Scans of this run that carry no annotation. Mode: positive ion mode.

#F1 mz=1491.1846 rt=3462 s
{(744.7523, 42); (745.9302, 115); (746.6959, 999); (747.6093, 127); (748.6471, 64); (760.6835, 163); (929.7131, 80)}

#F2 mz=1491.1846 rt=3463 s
{(720.6768, 52); (721.6897, 47); (744.6916, 601); (745.6973, 589); (746.7030, 999); (747.6648, 955); (758.6798, 107); (759.6523, 115); (760.6729, 128); (761.6868, 110); (770.6829, 40); (771.7034, 43); (927.6880, 71); (928.7280, 81); (929.7430, 44); (930.7092, 50); (1432.1313, 103)}

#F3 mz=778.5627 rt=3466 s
{(385.3181, 196); (386.2881, 349); (387.2869, 196); (389.3104, 364); (390.2939, 939); (392.3053, 754); (393.3038, 999); (394.2880, 447); (759.6553, 113); (760.6274, 435)}

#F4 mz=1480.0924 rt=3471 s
{(393.2818, 69); (720.6516, 999); (732.6700, 90); (733.6483, 169); (734.7183, 573); (746.7323, 643); (747.7274, 179); (748.7090, 238); (760.1563, 67); (760.7639, 518); (761.7632, 80); (776.7614, 79); (777.6550, 133); (778.6809, 138); (917.8102, 105); (943.7277, 72); (1334.9775, 66); (1421.2189, 94)}

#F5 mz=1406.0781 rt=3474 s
{(339.2377, 176); (340.2890, 120); (364.2726, 427); (365.2429, 252); (366.2675, 61); (561.6045, 109); (562.5720, 176); (563.5562, 102); (685.6719, 54); (701.6382, 43); (702.6528, 648); (703.6295, 999); (704.6035, 529); (924.9421, 122); (925.8804, 282); (926.8420, 306)}

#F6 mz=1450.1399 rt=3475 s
{(744.7136, 46); (746.6644, 650); (747.6775, 999); (748.6393, 836); (969.8575, 41)}

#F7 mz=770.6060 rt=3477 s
{(184.0204, 396); (629.6255, 999); (709.7440, 64); (710.6124, 521); (711.5486, 202)}

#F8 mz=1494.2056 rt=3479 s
{(746.7073, 579); (747.6890, 999); (748.6667, 527); (760.6978, 86); (761.6858, 161); (762.6780, 95); (929.7732, 45); (930.7432, 80); (931.7383, 62); (1435.1943, 53)}

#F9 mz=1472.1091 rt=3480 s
{(629.6174, 590); (747.9118, 106); (768.7540, 223); (769.6876, 290); (770.6741, 507); (845.0106, 99); (848.4969, 114); (849.4658, 106); (910.4629, 164); (992.7528, 89); (1128.9023, 112); (1188.6886, 117); (1189.9171, 126); (1331.0713, 92); (1361.0825, 109); (1410.9230, 251); (1454.1810, 261); (1472.1278, 999)}

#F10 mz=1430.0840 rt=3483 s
{(339.2497, 170); (364.2208, 165); (390.2377, 354); (561.5100, 85); (587.5378, 117); (702.5338, 568); (710.5517, 44); (728.5122, 999); (950.7410, 412)}

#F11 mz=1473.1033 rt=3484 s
{(629.6867, 52); (631.7317, 44); (702.9132, 47); (703.8815, 66); (746.6315, 580); (747.4976, 69); (768.7114, 48); (769.6580, 49); (771.7564, 69); (772.6566, 999); (992.8927, 45); (994.9680, 457)}

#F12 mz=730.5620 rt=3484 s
{(184.0729, 784); (293.3024, 48); (339.2886, 636); (340.2921, 999); (341.2947, 569); (390.2758, 109); (391.2799, 144); (392.2819, 99); (712.5477, 45); (730.5544, 54)}

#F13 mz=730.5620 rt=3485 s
{(339.3271, 133); (340.3347, 215); (341.3315, 130); (390.3840, 600); (391.3358, 999); (392.3000, 582); (712.6887, 278)}

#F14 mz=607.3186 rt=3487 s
{(223.0238, 242); (224.0218, 166); (241.0547, 322); (242.0586, 246); (279.1247, 999); (280.1352, 966); (281.1325, 233); (297.1322, 331); (298.1349, 340); (335.2098, 339); (336.2288, 509); (337.2063, 282); (354.2375, 178); (493.3003, 214); (494.2807, 632); (495.2576, 351); (550.3620, 757); (551.3407, 658)}

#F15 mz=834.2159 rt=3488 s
{(146.9816, 224); (184.0728, 999); (207.9977, 56); (629.5497, 91); (651.5327, 285); (747.4902, 83); (775.5239, 63)}

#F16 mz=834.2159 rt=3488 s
{(183.9800, 119); (505.1771, 65); (649.5645, 51); (651.5783, 245); (743.2440, 69); (747.6302, 134); (774.7526, 152); (775.5739, 999); (817.1151, 214)}

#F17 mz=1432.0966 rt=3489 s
{(339.2641, 280); (340.2580, 133); (364.2205, 216); (365.2305, 101); (390.2437, 524); (391.2527, 302); (563.5671, 568); (587.5810, 129); (588.6490, 133); (702.5446, 439); (703.6313, 736); (704.5973, 782); (728.6138, 947); (729.5886, 999); (730.5878, 582); (950.8160, 126); (951.8785, 342); (952.8329, 488)}

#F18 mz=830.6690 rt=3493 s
{(183.9852, 348); (630.6514, 56); (631.6699, 556); (645.7493, 410); (647.6638, 71); (689.6845, 537); (690.6859, 44); (707.6689, 89); (708.6302, 51); (728.6299, 60); (748.6443, 70); (771.5791, 999); (772.7252, 193); (787.5790, 347); (803.1212, 76); (812.7892, 148); (813.7223, 91)}

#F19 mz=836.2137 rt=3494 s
{(183.9695, 917); (651.5748, 999); (652.5571, 188); (653.5318, 146); (748.8339, 50); (749.6095, 68); (775.5230, 83); (776.5759, 912); (777.5440, 471); (778.6398, 65); (817.5895, 47); (819.0250, 264)}

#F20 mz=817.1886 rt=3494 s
{(120.9656, 92); (146.9814, 985); (164.0079, 199); (184.0728, 621); (185.0770, 69); (307.2982, 233); (367.1941, 43); (369.1573, 61); (370.1581, 40); (611.5396, 63); (633.5195, 685); (634.5272, 91); (653.5471, 94); (675.5298, 343); (676.5312, 159); (757.5112, 999); (758.5164, 191); (773.5143, 45)}

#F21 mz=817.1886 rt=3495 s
{(184.0005, 43); (675.6963, 70); (676.6325, 46); (693.5538, 51); (694.6091, 77); (711.2732, 51); (757.6055, 999); (758.5999, 535); (773.5931, 105); (774.7025, 57); (799.6912, 43)}

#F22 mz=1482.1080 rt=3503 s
{(720.0009, 168); (720.6497, 854); (722.1619, 77); (722.7866, 62); (729.6279, 65); (730.6771, 61); (734.6861, 324); (735.6585, 188); (747.7467, 265); (748.7446, 162); (761.7063, 111); (762.6296, 999); (763.5953, 149); (764.7043, 97); (776.7694, 135); (945.8104, 150); (1335.8527, 58); (1423.1117, 112)}

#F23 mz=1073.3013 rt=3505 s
{(266.9519, 107); (280.9816, 222); (282.0857, 85); (341.0682, 90); (355.0676, 431); (356.0121, 241); (357.0546, 318); (370.9866, 126); (429.0620, 372); (430.0884, 192); (431.0940, 195); (445.0821, 161); (503.0781, 208); (504.2269, 232); (505.0983, 208); (579.0379, 80); (1037.9507, 96); (1039.1295, 999)}

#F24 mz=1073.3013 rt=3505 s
{(266.9168, 123); (281.0615, 237); (282.0325, 66); (340.9999, 160); (355.0397, 754); (356.0928, 377); (371.1159, 161); (372.1331, 94); (429.0700, 415); (430.0954, 314); (445.1641, 144); (446.1544, 106); (503.1024, 305); (504.1999, 298); (578.1245, 70); (1036.4359, 62); (1037.5463, 331); (1038.2560, 999)}

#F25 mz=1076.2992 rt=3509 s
{(280.9878, 194); (341.0829, 133); (355.1088, 434); (356.0639, 308); (357.0169, 439); (372.1651, 115); (373.0795, 142); (429.2156, 255); (430.0990, 158); (431.0609, 290); (432.0868, 154); (433.1596, 143); (447.1565, 125); (503.1000, 129); (504.2600, 178); (505.1014, 354); (1040.5657, 470); (1041.2762, 999)}

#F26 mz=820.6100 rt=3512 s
{(183.9710, 999); (504.3754, 45); (552.3981, 85); (679.6245, 67); (759.6166, 43); (760.5767, 564); (761.5701, 803)}

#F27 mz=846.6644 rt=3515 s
{(146.9812, 50); (184.0728, 999); (309.2784, 43); (663.5612, 44); (787.5533, 61)}

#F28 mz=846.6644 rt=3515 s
{(184.0195, 190); (661.7147, 337); (705.6811, 57); (786.6467, 139); (787.6467, 815); (788.7090, 999); (828.8221, 42)}

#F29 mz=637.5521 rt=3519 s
{(289.2950, 42); (305.2981, 76); (307.2776, 999); (311.2529, 61); (313.2620, 41); (581.3073, 229); (619.6447, 306)}

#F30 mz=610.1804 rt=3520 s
{(147.0655, 64); (149.0448, 123); (221.0843, 327); (239.0949, 69); (266.9988, 150); (281.0510, 231); (285.0095, 168); (299.0612, 104); (355.0694, 999); (400.9840, 165); (415.0365, 105)}

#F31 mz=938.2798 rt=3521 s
{(147.0652, 69); (149.0445, 104); (207.0331, 48); (221.0842, 104); (223.0634, 100); (225.0428, 99); (237.0789, 663); (266.9985, 250); (281.0508, 327); (285.0095, 283); (299.0606, 163); (341.0170, 530); (355.0690, 999); (359.0281, 250); (371.0974, 45); (429.0890, 100); (504.3416, 60); (568.6073, 43)}

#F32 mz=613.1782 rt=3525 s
{(149.0444, 228); (221.0839, 395); (222.0844, 271); (223.0801, 204); (268.9950, 154); (281.0503, 190); (282.0503, 186); (283.0474, 204); (285.0087, 141); (286.0091, 142); (287.0058, 169); (355.0689, 439); (356.0696, 859); (357.0668, 953); (358.0670, 999); (402.9806, 174); (403.9814, 206); (418.0333, 144)}

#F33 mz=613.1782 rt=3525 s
{(221.0465, 47); (281.0342, 46); (282.0476, 50); (283.0322, 53); (355.1076, 397); (356.0826, 791); (357.0758, 999); (358.0535, 990); (372.1053, 44); (373.1200, 51); (374.1218, 59); (580.1632, 124); (596.2040, 54)}

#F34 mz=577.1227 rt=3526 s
{(95.0850, 47); (147.0653, 304); (149.0445, 540); (167.0550, 59); (221.0838, 999); (225.0414, 44); (239.0942, 188); (264.2679, 73); (266.9984, 203); (281.0504, 541); (285.0092, 269); (299.0609, 258); (326.9650, 149); (344.9750, 148); (355.0689, 419); (400.9832, 598); (415.0359, 151); (418.9946, 130)}

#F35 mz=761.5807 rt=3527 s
{(183.9735, 999); (184.9661, 97); (294.2608, 126)}

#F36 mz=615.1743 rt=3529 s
{(149.0446, 182); (151.0413, 148); (221.0840, 192); (222.0843, 197); (223.0807, 321); (224.0815, 161); (268.9957, 139); (282.0511, 136); (283.0476, 206); (284.0478, 168); (287.0065, 187); (356.0701, 277); (357.0673, 758); (358.0676, 999); (359.0647, 647); (360.0652, 403); (404.9794, 155); (405.9803, 143)}

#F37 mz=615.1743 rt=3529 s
{(222.9984, 49); (283.0232, 48); (355.0841, 91); (356.0676, 280); (357.0777, 666); (358.0617, 999); (359.0480, 694); (360.0458, 478); (373.0785, 42); (374.0760, 46); (582.1596, 122); (597.9171, 69)}

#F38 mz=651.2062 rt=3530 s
{(213.2110, 59); (221.1057, 99); (338.4025, 81); (341.3956, 84); (355.1212, 74); (377.3011, 58); (415.2788, 69); (478.5391, 75); (489.1725, 99); (539.5640, 75); (551.7312, 68); (552.6549, 79); (580.4062, 81); (591.5862, 220); (595.5595, 83); (632.7821, 999); (633.6838, 578); (634.4837, 163)}

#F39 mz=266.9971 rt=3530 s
{(223.9780, 20); (224.9786, 64); (250.9671, 18); (266.9987, 999)}

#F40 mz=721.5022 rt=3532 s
{(184.0092, 999); (185.0060, 169); (580.7033, 57); (581.6693, 58); (597.6804, 64); (598.5566, 41); (663.5627, 90)}

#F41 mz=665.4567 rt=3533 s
{(440.2056, 103); (441.2092, 79); (495.2648, 141); (496.2674, 722); (497.2708, 999); (551.3259, 43); (552.3301, 401); (553.3334, 938); (608.3923, 64); (609.3959, 309)}

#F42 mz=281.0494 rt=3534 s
{(248.9875, 15); (265.0191, 210); (266.9984, 25); (281.0504, 999)}

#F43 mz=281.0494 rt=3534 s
{(142.0823, 66); (165.1162, 74); (182.2146, 65); (221.1033, 179); (223.1457, 41); (235.2575, 65); (238.1172, 40); (245.1825, 484); (246.2407, 211); (254.9580, 44); (262.1942, 61); (263.1563, 999); (264.2065, 457); (265.0956, 48)}

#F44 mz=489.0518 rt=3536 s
{(147.0654, 102); (149.0446, 188); (400.9836, 999); (418.9944, 219)}

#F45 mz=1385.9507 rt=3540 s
{(546.0000, 172); (550.5071, 373); (810.7493, 999); (824.7789, 500); (1024.0906, 720); (1029.2124, 316); (1046.8696, 362); (1110.1958, 481); (1180.2791, 626); (1216.1240, 665); (1256.3009, 724); (1326.8273, 462); (1350.5433, 343); (1367.9299, 404); (1368.6764, 887); (1369.9680, 835)}

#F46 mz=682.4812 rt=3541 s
{(283.2774, 72); (297.2973, 101); (311.2825, 218); (408.3714, 73); (420.2534, 51); (440.4895, 74); (537.6769, 138); (558.6355, 100); (559.6719, 54); (562.5872, 105); (584.5809, 69); (595.0015, 166); (647.0566, 88); (647.8452, 67); (663.8360, 115); (664.7004, 353); (665.5555, 999); (673.4705, 104)}

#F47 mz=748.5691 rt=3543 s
{(184.0054, 161); (605.6219, 90); (606.6514, 131); (607.6167, 999)}

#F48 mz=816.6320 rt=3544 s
{(183.9803, 999); (184.9660, 292); (185.9989, 87); (757.6085, 71)}

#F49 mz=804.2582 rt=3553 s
{(237.0782, 248); (418.3743, 76); (605.6321, 238); (754.4095, 104); (755.2692, 999); (760.5966, 75)}

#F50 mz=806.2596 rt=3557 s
{(163.0605, 49); (207.0686, 43); (223.0640, 47); (237.0794, 999); (238.0796, 392); (239.0763, 342); (311.0979, 55)}

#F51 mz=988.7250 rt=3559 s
{(774.6964, 88); (785.8632, 88); (788.7993, 177); (790.6434, 86); (802.7064, 79); (808.9445, 157); (810.7884, 183); (811.7759, 146); (816.7998, 85); (836.9749, 114); (912.8760, 84); (927.1409, 90); (928.7202, 128); (929.7985, 124); (954.0375, 81); (965.4718, 124); (970.9402, 999); (971.9507, 150)}

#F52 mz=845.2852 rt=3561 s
{(659.7351, 50); (660.6467, 128); (661.6788, 45); (760.7495, 44); (784.9471, 54); (785.6254, 999); (786.6137, 584)}

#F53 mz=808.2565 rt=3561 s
{(146.9815, 46); (184.0730, 152); (237.0789, 999); (238.0794, 472); (239.0754, 675); (240.0768, 135); (241.0714, 59); (311.0971, 51); (313.0950, 60)}

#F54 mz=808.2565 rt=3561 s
{(237.0237, 106); (238.0092, 60); (239.0148, 92); (749.5646, 88); (758.6429, 215); (759.2589, 999)}

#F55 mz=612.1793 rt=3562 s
{(147.0653, 94); (149.0446, 205); (221.0839, 385); (222.0845, 102); (223.0803, 140); (239.0944, 93); (266.9986, 143); (268.9953, 97); (281.0502, 186); (283.0478, 155); (285.0090, 162); (287.0062, 114); (299.0607, 95); (355.0691, 629); (356.0697, 443); (357.0669, 999); (402.9812, 213); (417.0336, 119)}

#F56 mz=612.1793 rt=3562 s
{(221.0498, 43); (281.0573, 48); (283.0540, 43); (355.1225, 583); (356.0983, 380); (357.0869, 999); (373.1194, 51); (579.2228, 84); (595.0302, 55)}

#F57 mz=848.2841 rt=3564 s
{(183.9863, 711); (222.0207, 97); (627.5593, 46); (649.6595, 193); (665.6910, 168); (706.6956, 296); (707.7485, 498); (746.5198, 41); (747.6564, 999); (761.6160, 60); (766.6897, 94); (787.7309, 43); (788.6948, 262); (789.6270, 752); (790.7467, 155); (810.8680, 66); (829.8864, 69); (830.8049, 111)}

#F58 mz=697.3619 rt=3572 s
{(305.2910, 190); (323.2904, 999); (339.9791, 300); (680.1789, 622)}

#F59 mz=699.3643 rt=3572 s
{(294.3301, 68); (305.3298, 193); (307.3256, 99); (323.2904, 988); (324.3228, 470); (325.3167, 709); (340.1098, 184); (341.0525, 148); (342.0383, 314); (680.7250, 104); (681.6764, 353); (682.3806, 999)}

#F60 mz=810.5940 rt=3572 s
{(146.9817, 999); (184.0731, 424); (467.2531, 53); (605.5502, 477); (606.5529, 94); (627.5315, 775); (628.5351, 162); (751.5235, 254); (752.5278, 54); (810.5997, 92)}

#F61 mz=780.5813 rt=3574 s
{(363.2828, 91); (387.2891, 146); (388.2871, 260); (389.2906, 151); (390.2719, 185); (391.3768, 71); (392.3133, 577); (393.2977, 703); (394.2735, 309); (418.3027, 369); (420.3338, 94); (421.3163, 150); (422.3174, 66); (639.5594, 999); (721.5051, 270); (736.5688, 61); (761.5927, 103); (762.5779, 277)}

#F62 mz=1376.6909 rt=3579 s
{(683.6437, 312); (765.7552, 265); (799.6860, 270); (811.7822, 218); (841.7786, 292); (850.9991, 343); (887.6489, 514); (991.9294, 270); (1012.8813, 999); (1013.5951, 388); (1065.8864, 309); (1184.7675, 480); (1278.9406, 204); (1291.9763, 253); (1330.9664, 470); (1357.9078, 932); (1359.1198, 550); (1360.4403, 275)}

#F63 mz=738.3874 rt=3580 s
{(294.2722, 83); (295.2619, 106); (378.2482, 102); (400.2582, 62); (597.6218, 51); (679.6166, 47); (695.5154, 999); (720.6119, 58)}

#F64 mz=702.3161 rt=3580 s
{(266.2838, 69); (311.2545, 48); (313.2728, 49); (339.2886, 999); (364.2598, 144); (702.3203, 682)}

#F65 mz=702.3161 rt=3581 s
{(339.3022, 294); (364.2809, 999); (390.3174, 43); (392.3510, 64); (684.6215, 155)}

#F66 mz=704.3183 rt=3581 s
{(184.0729, 165); (205.2067, 36); (222.1138, 36); (270.7101, 36); (380.9893, 33); (428.4028, 31); (675.4177, 40); (704.3219, 999)}

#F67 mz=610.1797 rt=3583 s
{(147.0654, 356); (149.0446, 696); (221.0840, 999); (222.0846, 424); (239.0948, 207); (266.9986, 780); (267.9986, 454); (281.0508, 704); (282.0511, 527); (285.0092, 888); (286.0092, 620); (299.0609, 316); (300.0617, 268); (326.9650, 156); (355.0691, 718); (356.0697, 834); (400.9838, 327); (401.9842, 560)}

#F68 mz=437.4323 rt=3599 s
{(363.3857, 140); (383.4019, 999); (419.4351, 42)}

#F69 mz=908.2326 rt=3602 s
{(149.0445, 76); (184.0728, 48); (207.0320, 53); (223.0632, 196); (225.0424, 76); (266.9984, 197); (281.0505, 376); (285.0090, 220); (299.0608, 189); (341.0171, 392); (355.0689, 999); (359.0276, 193); (371.1001, 48); (429.0879, 123)}

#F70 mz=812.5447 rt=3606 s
{(120.9659, 127); (146.9816, 523); (184.0730, 999); (185.0767, 48); (207.9978, 722); (605.5494, 242); (606.5521, 182); (607.5560, 92); (627.5308, 137); (628.5339, 228); (629.5376, 109); (752.5254, 51)}

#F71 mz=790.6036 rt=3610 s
{(184.0370, 581); (185.0199, 122); (605.6538, 999); (747.6230, 54)}

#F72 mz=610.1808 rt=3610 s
{(147.0653, 74); (149.0446, 147); (221.0839, 356); (239.0945, 81); (266.9984, 186); (281.0505, 242); (285.0090, 213); (299.0606, 121); (355.0689, 999); (400.9834, 178); (415.0357, 98)}

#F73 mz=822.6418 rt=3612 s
{(183.9916, 433); (681.6405, 999); (762.6601, 88); (763.6398, 251)}

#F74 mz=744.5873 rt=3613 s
{(184.0172, 999); (504.4757, 76); (603.6501, 928); (685.6774, 43); (726.7468, 74)}

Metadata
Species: Homo sapiens
Mass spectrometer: LTQ Orbitrap Velos
Time: 3 hours
Material: Calu-3 2B4 cells
Treatment: MERS-CoV delta16 mutant infection
Method: lipidomics, positive mode
Title: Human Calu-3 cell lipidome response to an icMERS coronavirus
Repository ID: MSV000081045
